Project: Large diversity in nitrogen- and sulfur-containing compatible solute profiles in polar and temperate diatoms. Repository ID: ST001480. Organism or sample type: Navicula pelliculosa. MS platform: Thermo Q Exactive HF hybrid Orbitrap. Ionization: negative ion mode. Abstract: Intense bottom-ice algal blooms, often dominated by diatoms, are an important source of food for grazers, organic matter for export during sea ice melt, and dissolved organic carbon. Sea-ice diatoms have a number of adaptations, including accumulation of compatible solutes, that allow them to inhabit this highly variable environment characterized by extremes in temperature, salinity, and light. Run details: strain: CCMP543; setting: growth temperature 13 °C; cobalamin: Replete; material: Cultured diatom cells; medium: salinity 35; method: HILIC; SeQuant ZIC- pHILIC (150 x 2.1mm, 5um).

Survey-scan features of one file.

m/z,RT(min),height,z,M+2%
91.029,9.85,9.8e5,-,-
132.056,9.85,9.3e5,-,-
145.051,9.85,6.6e5,-,-
115.003,9.86,1.8e6,1,-
61.016,9.86,6.6e5,-,-
61.001,9.91,7.0e5,-,-
61.987,9.96,3.7e6,-,-
60.983,9.99,1.3e6,-,-
60.967,10.07,1.2e6,-,-
61.017,10.07,7.3e5,-,-
101.023,10.11,1.5e6,-,-
60.983,10.16,1.2e6,-,-
61.987,10.17,3.0e6,-,-
114.055,10.17,6.7e5,-,-
116.927,10.19,9.3e5,-,-
213.078,10.22,5.0e6,-,-
60.982,10.22,1.0e6,-,-
106.040,10.24,4.7e6,-,-
61.987,10.24,3.4e6,-,-
109.040,10.24,1.2e6,-,-
245.043,10.27,8.3e6,1,29
209.066,10.27,3.2e6,-,-
106.040,10.28,2.4e6,-,-
119.034,10.28,2.4e6,-,-
419.141,10.28,8.0e5,1,-
61.001,10.30,1.3e6,-,-
101.023,10.33,3.9e6,-,-
71.013,10.33,1.2e6,-,-
272.063,10.36,2.4e6,1,-
89.023,10.36,1.1e6,-,-
121.028,10.38,2.6e6,-,-
214.071,10.38,2.0e6,-,-
60.983,10.38,1.3e6,-,-
212.075,10.39,4.5e7,-,-
61.987,10.39,2.9e6,-,-
60.967,10.39,1.1e6,-,-
61.017,10.39,1.0e6,-,-
165.019,10.41,7.2e6,-,-
61.987,10.45,3.0e6,-,-
253.093,10.45,1.9e6,1,-
